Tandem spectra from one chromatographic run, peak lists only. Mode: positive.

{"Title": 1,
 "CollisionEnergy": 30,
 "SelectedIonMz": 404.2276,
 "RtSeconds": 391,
 "data": [[88.1120, 1000], [142.1413, 263], [176.8020, 322], [304.2889, 347]]}

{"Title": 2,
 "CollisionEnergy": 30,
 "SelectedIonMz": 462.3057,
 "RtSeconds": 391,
 "data": [[59.0603, 486], [88.1117, 1000], [99.0438, 540], [101.0594, 599], [460.1752, 574]]}

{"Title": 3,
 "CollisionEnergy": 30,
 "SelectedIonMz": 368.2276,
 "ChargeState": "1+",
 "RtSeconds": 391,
 "data": [[52.8666, 854], [53.9786, 990], [54.3367, 808], [75.8447, 1000], [81.4090, 820], [91.5668, 927], [95.2749, 918], [119.0605, 790]]}

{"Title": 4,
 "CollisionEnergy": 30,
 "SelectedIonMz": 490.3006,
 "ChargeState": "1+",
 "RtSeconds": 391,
 "data": [[59.0605, 507], [88.1120, 1000], [199.2000, 410], [315.3755, 445]]}

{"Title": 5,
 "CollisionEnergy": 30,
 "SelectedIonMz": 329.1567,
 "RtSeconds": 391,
 "data": [[62.7271, 723], [62.7315, 708], [74.3467, 804], [95.0476, 1000], [99.3480, 738], [103.0889, 699], [165.8652, 798]]}

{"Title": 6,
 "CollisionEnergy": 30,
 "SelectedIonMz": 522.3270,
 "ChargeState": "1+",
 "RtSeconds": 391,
 "data": [[68.5497, 659], [72.2025, 842], [88.1121, 1000], [92.4456, 738], [239.2119, 649], [328.8280, 852]]}

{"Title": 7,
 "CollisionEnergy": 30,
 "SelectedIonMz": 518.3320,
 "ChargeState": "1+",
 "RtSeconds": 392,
 "data": [[76.1315, 706], [88.1118, 1000], [255.3219, 771], [335.3487, 698]]}

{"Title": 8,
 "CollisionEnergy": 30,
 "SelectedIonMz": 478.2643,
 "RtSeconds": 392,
 "data": [[88.1119, 1000], [114.9110, 165], [156.1415, 174], [175.0273, 146]]}

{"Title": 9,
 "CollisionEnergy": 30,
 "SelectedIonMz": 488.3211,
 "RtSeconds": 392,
 "data": [[59.0600, 401], [88.1119, 1000], [270.7049, 400], [398.0956, 439], [456.2584, 387]]}

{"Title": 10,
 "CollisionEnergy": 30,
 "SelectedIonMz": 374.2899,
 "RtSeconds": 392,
 "data": [[51.5962, 881], [80.0247, 1000], [97.0644, 940]]}

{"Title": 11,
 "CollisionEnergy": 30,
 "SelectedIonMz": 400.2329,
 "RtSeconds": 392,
 "data": [[88.1119, 1000], [115.8516, 435], [169.9586, 495], [225.1569, 652]]}

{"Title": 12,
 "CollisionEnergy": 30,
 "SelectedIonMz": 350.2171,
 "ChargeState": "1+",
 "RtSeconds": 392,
 "data": [[51.6634, 942], [81.0240, 851], [95.8716, 968], [191.2027, 1000], [217.3524, 960]]}

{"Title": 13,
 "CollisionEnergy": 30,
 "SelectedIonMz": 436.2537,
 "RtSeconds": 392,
 "data": [[71.0854, 200], [90.0193, 164], [149.0231, 1000], [167.0345, 236], [247.3120, 196]]}

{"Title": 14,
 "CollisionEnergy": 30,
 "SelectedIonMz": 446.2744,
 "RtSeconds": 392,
 "data": [[88.1119, 1000], [95.1297, 325], [159.1913, 399], [160.0006, 350], [180.1019, 424], [201.0736, 391]]}

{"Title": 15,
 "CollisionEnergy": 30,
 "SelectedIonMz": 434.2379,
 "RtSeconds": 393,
 "data": [[72.8947, 641], [72.9840, 568], [88.1119, 1000], [191.1200, 663]]}

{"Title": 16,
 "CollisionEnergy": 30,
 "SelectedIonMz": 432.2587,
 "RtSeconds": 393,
 "data": [[53.9636, 233], [88.1120, 1000], [95.0863, 255], [113.0586, 258], [177.1931, 248], [341.1783, 653]]}

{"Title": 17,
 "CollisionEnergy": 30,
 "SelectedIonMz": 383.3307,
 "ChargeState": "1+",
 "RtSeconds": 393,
 "data": [[57.0698, 364], [71.0854, 440], [73.9242, 177], [81.0695, 230], [85.1008, 193], [88.1119, 259], [95.0853, 527], [97.1015, 262], [109.1009, 422], [123.1166, 292], [383.3250, 1000]]}

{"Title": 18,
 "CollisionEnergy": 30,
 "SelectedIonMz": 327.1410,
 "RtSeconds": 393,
 "data": [[66.1296, 1000], [79.0499, 893], [94.6284, 870], [111.6736, 905], [143.6670, 988]]}

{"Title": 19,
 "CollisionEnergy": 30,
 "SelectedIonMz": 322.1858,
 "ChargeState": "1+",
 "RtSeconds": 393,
 "data": [[66.3809, 906], [68.5325, 843], [93.5926, 862], [128.4463, 993], [156.4735, 1000], [242.5000, 833], [266.6550, 932]]}

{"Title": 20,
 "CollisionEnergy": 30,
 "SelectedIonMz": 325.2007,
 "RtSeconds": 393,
 "data": [[87.3762, 745], [108.4487, 736], [118.2496, 1000], [174.9217, 750], [229.1167, 874]]}

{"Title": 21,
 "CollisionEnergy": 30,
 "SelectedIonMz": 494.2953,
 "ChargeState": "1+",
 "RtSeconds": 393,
 "data": [[57.5868, 1000], [60.3573, 928], [66.1690, 941], [68.5844, 875], [86.7589, 868], [283.7177, 973], [396.9802, 853]]}

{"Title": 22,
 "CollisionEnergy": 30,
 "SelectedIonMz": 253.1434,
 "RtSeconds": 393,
 "data": [[72.9764, 894], [112.4784, 974], [166.9020, 1000], [253.1420, 836]]}

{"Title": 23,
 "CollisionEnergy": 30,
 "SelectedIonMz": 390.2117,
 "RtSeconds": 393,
 "data": [[88.1117, 149], [139.9276, 94], [140.8978, 101], [149.0229, 1000], [184.9902, 90], [207.0973, 95], [320.0565, 102], [346.9279, 94], [376.3219, 117]]}

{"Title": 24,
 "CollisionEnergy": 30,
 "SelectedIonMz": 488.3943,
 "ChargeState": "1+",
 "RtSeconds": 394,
 "data": [[88.1120, 1000], [103.0842, 417], [156.1478, 513], [159.9766, 470], [329.7010, 430], [398.1495, 458], [422.8275, 443], [480.4034, 541]]}

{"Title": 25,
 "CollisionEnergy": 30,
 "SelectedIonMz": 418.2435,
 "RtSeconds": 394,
 "data": [[53.3069, 517], [88.1118, 1000], [136.2843, 545], [166.3057, 595], [344.5496, 523]]}

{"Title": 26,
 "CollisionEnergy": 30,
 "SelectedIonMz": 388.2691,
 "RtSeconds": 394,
 "data": [[74.1073, 269], [88.1120, 1000], [102.1272, 300], [103.1271, 221]]}

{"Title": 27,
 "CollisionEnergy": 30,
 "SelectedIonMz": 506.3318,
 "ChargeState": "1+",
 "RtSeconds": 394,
 "data": [[68.0805, 312], [88.1120, 1000], [192.0860, 328], [203.9970, 390]]}

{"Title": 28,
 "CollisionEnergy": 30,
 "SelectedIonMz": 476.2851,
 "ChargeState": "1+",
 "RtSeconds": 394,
 "data": [[55.1694, 805], [59.6189, 806], [79.1709, 853], [82.3282, 938], [84.0173, 845], [110.0093, 928], [164.4039, 1000], [190.1423, 872]]}

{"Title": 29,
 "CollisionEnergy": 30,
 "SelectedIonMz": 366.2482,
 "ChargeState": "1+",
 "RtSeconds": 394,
 "data": [[84.6380, 911], [97.1185, 834], [298.2942, 1000], [342.7598, 830]]}

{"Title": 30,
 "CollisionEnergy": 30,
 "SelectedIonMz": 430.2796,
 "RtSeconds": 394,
 "data": [[58.5385, 536], [88.1122, 1000], [91.4149, 542]]}

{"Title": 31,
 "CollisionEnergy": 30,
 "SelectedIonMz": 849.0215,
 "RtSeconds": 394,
 "data": [[91.0538, 29], [93.0697, 29], [119.0850, 25], [131.0852, 26], [146.9816, 631], [184.0736, 33], [359.2568, 32], [487.2212, 66], [643.4722, 49], [644.4760, 23], [665.4535, 1000], [666.4569, 503], [789.4459, 165], [790.4497, 89]]}

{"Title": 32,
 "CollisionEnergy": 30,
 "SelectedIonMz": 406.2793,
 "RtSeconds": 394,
 "data": [[73.8913, 604], [87.8747, 599], [88.1116, 1000], [96.1233, 667], [173.1221, 583], [251.3004, 588]]}

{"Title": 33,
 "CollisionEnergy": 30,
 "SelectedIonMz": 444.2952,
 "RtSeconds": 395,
 "data": [[50.9490, 652], [88.1119, 1000], [89.0348, 614], [109.1011, 582], [142.9641, 653], [190.9829, 626]]}

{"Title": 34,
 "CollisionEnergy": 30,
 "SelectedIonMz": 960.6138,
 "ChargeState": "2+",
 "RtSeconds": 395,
 "data": [[166.1592, 276], [184.1685, 148], [202.1063, 87], [367.2610, 120], [750.4969, 125], [760.0069, 83], [791.5308, 80], [792.0368, 80], [942.1221, 881], [942.6227, 1000], [943.1335, 422], [943.6346, 141], [1718.0972, 166], [1719.1023, 155]]}

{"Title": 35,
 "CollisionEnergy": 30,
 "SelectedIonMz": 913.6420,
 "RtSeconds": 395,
 "data": [[150.0283, 384], [168.6320, 393], [184.0731, 1000], [237.3822, 393], [336.6205, 322], [343.2239, 353]]}

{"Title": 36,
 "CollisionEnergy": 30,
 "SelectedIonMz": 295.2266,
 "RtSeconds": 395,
 "data": [[102.9270, 1000], [189.1790, 849]]}

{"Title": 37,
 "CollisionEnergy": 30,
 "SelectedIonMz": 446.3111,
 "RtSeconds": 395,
 "data": [[82.4104, 579], [84.6609, 402], [88.1121, 1000], [88.8519, 467], [126.5696, 442], [162.5258, 439], [172.9975, 455], [438.4062, 452]]}

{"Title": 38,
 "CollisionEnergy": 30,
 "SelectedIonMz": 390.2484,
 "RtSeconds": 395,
 "data": [[54.9575, 121], [61.9613, 109], [65.9892, 120], [69.0953, 123], [88.1126, 122], [149.0229, 1000], [167.0338, 182]]}

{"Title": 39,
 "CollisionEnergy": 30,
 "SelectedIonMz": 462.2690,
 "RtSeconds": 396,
 "data": [[88.1115, 876], [100.8900, 717], [159.0643, 1000], [160.0660, 815], [200.7790, 791]]}

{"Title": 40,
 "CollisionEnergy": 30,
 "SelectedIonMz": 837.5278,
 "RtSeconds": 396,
 "data": [[124.9999, 36], [146.9818, 96], [184.0519, 37], [184.0730, 1000], [185.0766, 31], [524.3146, 98], [654.4658, 35], [665.4541, 132], [666.4623, 56], [789.4512, 39]]}

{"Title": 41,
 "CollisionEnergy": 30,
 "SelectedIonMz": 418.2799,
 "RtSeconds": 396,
 "data": [[54.1335, 619], [72.8763, 616], [84.7992, 576], [88.1116, 1000], [101.7174, 642], [141.7375, 503], [172.1319, 653]]}

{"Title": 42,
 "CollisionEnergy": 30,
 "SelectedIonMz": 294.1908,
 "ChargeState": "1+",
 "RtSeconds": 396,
 "data": [[75.1008, 901], [105.0638, 1000], [139.9172, 888], [287.6978, 906]]}

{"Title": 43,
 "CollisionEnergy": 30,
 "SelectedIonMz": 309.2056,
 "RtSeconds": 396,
 "data": [[81.8906, 863], [170.3511, 1000], [220.4242, 965]]}

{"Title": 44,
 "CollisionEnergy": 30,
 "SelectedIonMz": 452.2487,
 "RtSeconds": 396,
 "data": [[133.0859, 1000], [162.0546, 757], [239.1443, 780], [296.0046, 747]]}

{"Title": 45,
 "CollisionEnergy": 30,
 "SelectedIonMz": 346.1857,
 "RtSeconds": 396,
 "data": [[51.8340, 954], [55.1120, 953], [150.8393, 889], [343.3780, 1000]]}

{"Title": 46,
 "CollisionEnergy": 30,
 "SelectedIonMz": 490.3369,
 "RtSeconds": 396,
 "data": [[88.1120, 1000], [181.1140, 459], [342.9200, 441], [391.1258, 542]]}

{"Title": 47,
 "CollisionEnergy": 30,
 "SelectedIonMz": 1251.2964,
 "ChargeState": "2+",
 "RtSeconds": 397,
 "data": [[184.0731, 1000], [185.0782, 55], [524.3116, 256], [525.3162, 74], [665.4548, 266], [666.4581, 194], [667.4719, 56], [789.4418, 109], [790.4474, 50], [813.9039, 38], [826.5285, 68], [827.5466, 75], [848.5170, 141], [849.5181, 107]]}

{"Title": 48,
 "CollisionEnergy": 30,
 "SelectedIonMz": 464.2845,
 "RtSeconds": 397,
 "data": [[56.8203, 1000], [254.2135, 900]]}

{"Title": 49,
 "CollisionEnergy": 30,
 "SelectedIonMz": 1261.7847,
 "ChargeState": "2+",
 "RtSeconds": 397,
 "data": [[198.0881, 30], [486.7273, 26], [487.2264, 34], [643.4714, 58], [665.4541, 1000], [666.4567, 423], [667.4650, 45], [789.4435, 359], [790.4531, 182], [848.5180, 493], [849.5225, 222], [850.5294, 44], [1134.8635, 28], [1475.0940, 27]]}

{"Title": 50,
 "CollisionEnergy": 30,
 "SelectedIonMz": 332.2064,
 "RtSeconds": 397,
 "data": [[55.0387, 798], [130.1531, 986], [155.9614, 983], [167.2182, 906], [169.0863, 1000], [195.9790, 876]]}

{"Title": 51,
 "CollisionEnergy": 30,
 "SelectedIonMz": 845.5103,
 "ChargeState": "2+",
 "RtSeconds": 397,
 "data": [[168.3220, 123], [184.0728, 646], [203.7158, 134], [215.5247, 131], [345.0398, 150], [390.5706, 137], [524.3148, 1000], [525.3170, 264], [662.4760, 208], [686.2504, 171], [741.1290, 135]]}

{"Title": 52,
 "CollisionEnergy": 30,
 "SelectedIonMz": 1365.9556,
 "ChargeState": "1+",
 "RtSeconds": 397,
 "data": [[184.0427, 22], [184.0731, 1000], [826.5398, 53]]}

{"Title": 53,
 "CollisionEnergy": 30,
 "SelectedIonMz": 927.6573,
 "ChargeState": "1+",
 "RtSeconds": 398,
 "data": [[177.0926, 600], [184.0743, 1000], [213.9069, 676], [501.8546, 629], [606.4742, 567], [792.2146, 514]]}

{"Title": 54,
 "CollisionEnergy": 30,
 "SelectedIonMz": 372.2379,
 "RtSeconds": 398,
 "data": [[72.7039, 479], [88.1121, 1000], [100.7115, 455]]}

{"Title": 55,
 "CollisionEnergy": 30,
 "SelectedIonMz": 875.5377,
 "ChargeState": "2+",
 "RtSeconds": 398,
 "data": [[166.1590, 285], [184.0739, 117], [216.1237, 474], [219.0131, 110], [222.2446, 114], [367.2605, 183], [467.3121, 212], [850.5501, 102], [857.0338, 141], [857.5526, 1000], [858.0516, 787], [1548.9469, 236], [1549.9589, 185], [1601.7207, 106]]}

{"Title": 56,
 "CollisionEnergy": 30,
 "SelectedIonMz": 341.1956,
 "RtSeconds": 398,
 "data": [[62.0048, 932], [183.7956, 910], [232.7178, 1000]]}

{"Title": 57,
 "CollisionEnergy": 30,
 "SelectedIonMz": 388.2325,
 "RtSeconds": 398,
 "data": [[51.5225, 311], [58.8210, 350], [71.1129, 295], [82.3600, 310], [84.3280, 330], [88.1119, 1000], [109.8062, 347], [155.1579, 300], [159.4288, 289]]}

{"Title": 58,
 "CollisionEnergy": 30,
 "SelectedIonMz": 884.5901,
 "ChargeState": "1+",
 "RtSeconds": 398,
 "data": [[184.0732, 1000], [826.5358, 46]]}

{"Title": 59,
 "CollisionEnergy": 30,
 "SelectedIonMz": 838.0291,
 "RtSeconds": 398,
 "data": [[125.0004, 22], [146.9815, 63], [184.0731, 1000], [185.0763, 23], [524.3122, 57], [665.4616, 75], [666.4609, 35]]}

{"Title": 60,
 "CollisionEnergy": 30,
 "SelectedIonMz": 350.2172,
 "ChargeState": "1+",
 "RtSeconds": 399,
 "data": [[61.9065, 1000], [105.0830, 846], [169.0523, 898], [294.2517, 885]]}

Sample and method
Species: Caenorhabditis elegans
MS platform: Thermo Orbitrap ID-X Tribrid
Run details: material: whole worms (day 1 adults); medium: NGM plates with OP50, 51 mM NaCl; genotype: osm-8(dr170) mutant; time: day 1 adult; method: positive mode lipidomics, C18; chromatography: Reversed phase; Thermo Accucore Vanquish C18+ UHPLC (100 x 2.1mm, 1.5um)
Dataset: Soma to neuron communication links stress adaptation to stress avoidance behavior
